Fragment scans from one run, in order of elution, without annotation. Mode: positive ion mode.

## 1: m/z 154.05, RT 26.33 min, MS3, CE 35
m/e  I(rel) (%)
111.9288  100
113.0197  6

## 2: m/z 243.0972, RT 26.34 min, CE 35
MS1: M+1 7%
m/e  I(rel) (%)
80.9031  11
98.9496  12
116.8873  34
127.0000  100
202.0536  7
206.8556  11
215.0557  7
225.0147  51

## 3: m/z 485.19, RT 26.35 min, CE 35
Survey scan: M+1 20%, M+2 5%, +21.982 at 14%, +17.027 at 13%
m/e  I(rel) (%)
226.5714  100
323.3909  77

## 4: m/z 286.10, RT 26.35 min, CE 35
m/e  I(rel) (%)
154.0043  100

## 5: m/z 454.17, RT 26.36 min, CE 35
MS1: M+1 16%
m/e  I(rel) (%)
271.2048  5
275.0472  8
288.6809  11
293.1324  100
329.2678  8
436.1321  6
443.1985  4

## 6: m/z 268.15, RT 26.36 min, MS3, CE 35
m/e  I(rel) (%)
183.8964  6
212.1404  100
224.2362  6
252.2393  8

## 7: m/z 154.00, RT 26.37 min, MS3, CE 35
m/e  I(rel) (%)
111.9906  100

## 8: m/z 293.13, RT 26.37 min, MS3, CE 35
m/e  I(rel) (%)
166.9304  5
274.9955  100

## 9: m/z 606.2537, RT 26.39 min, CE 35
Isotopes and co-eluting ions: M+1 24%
m/e  I(rel) (%)
245.9619  4
361.3404  8
374.2327  30
445.1210  6
456.1699  7
473.2397  100

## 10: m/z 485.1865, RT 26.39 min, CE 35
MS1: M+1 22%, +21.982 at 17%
m/e  I(rel) (%)
129.1266  30
243.0404  50
376.7986  41
385.2930  31
423.1418  24
458.0312  100
465.0147  67
467.2718  46
467.9048  56
473.1237  64

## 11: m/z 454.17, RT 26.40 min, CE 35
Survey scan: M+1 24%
m/e  I(rel) (%)
166.0400  7
275.2173  17
288.8472  6
293.0505  100
329.1543  10
418.7352  16
444.4432  15

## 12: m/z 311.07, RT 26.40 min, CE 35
m/e  I(rel) (%)
148.9070  23
185.0373  100
251.1404  20
275.1146  10
278.9969  6
281.3160  5
305.1482  9

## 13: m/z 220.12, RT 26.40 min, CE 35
m/e  I(rel) (%)
89.9344  19
115.9571  7
184.0484  23
202.0477  100

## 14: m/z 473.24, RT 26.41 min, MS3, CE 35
m/e  I(rel) (%)
228.2220  10
246.1540  9
342.0892  10
357.2189  5
373.5400  6
374.1661  100
387.1374  7
445.1484  26
455.4911  22
456.3512  21

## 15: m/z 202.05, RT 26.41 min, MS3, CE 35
m/e  I(rel) (%)
115.8831  24
124.1930  10
141.8916  6
173.9888  22
183.9914  100

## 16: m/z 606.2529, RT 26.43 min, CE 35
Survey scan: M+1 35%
m/e  I(rel) (%)
374.1724  31
445.2961  4
473.1370  100
588.5262  4

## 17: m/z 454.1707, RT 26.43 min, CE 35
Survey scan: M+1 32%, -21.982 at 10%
m/e  I(rel) (%)
166.1116  7
275.1328  7
293.1475  100
329.3531  19
330.2128  9
394.0952  8
427.5025  15
436.2249  10
442.4229  12
446.8139  19

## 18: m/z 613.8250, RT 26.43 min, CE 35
m/e  I(rel) (%)
416.2574  10
496.8560  23
515.1815  21
524.2060  46
541.5441  84
586.1442  28
595.0768  40
596.2411  41
604.3838  100

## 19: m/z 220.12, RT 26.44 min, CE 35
m/e  I(rel) (%)
89.9236  15
174.0798  5
183.9778  22
202.0205  100

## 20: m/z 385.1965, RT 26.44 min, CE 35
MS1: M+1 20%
m/e  I(rel) (%)
220.1567  49
295.0826  35
320.8544  42
338.2933  100
339.3474  58
341.2490  71
348.2492  45
367.0587  62
373.6937  44
379.9538  28

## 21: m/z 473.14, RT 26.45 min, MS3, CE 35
m/e  I(rel) (%)
243.7656  8
262.9000  12
323.5449  5
374.1457  100
427.5029  16
428.6066  14
445.3508  13
456.2016  5
457.5969  7

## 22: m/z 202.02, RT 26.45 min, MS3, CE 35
m/e  I(rel) (%)
115.7694  9
141.9304  8
166.0763  5
174.0871  15
183.9684  100

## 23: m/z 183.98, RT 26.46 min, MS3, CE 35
m/e  I(rel) (%)
124.0144  39
141.9771  100
166.2502  16

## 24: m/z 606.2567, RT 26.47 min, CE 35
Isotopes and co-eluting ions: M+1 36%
m/e  I(rel) (%)
246.1272  4
343.2759  6
344.2943  4
361.1391  12
374.2031  36
473.2375  100
587.8030  6
589.3759  4

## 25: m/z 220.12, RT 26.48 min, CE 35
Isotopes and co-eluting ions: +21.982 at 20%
m/e  I(rel) (%)
89.8926  7
184.0851  30
202.0210  100

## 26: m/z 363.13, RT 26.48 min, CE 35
m/e  I(rel) (%)
198.1361  5
245.0122  4
263.1803  100
264.0813  18
341.7807  5
345.1816  18
353.6648  6

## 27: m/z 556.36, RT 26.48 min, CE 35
m/e  I(rel) (%)
301.0669  16
398.2141  15
489.1541  28
498.9456  43
520.0956  31
528.3307  33
538.1935  100
539.3869  41
545.1047  52
549.9283  72

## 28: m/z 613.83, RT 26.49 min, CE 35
m/e  I(rel) (%)
451.0322  37
504.1766  44
508.5136  30
605.0511  100

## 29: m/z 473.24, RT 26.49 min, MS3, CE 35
m/e  I(rel) (%)
325.1583  7
328.2747  7
357.0496  15
374.1734  100
386.9638  6
397.3052  19
421.0389  8
445.0579  42
455.6182  36
456.5337  11

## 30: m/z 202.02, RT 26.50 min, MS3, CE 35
m/e  I(rel) (%)
115.7753  8
141.8407  7
174.0883  14
184.0320  100

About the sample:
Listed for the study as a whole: food metagenome, blank sample
MS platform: LTQ-FT (Thermo Fisher Scientific)
This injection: food: Bread; organism: food metagenome
Data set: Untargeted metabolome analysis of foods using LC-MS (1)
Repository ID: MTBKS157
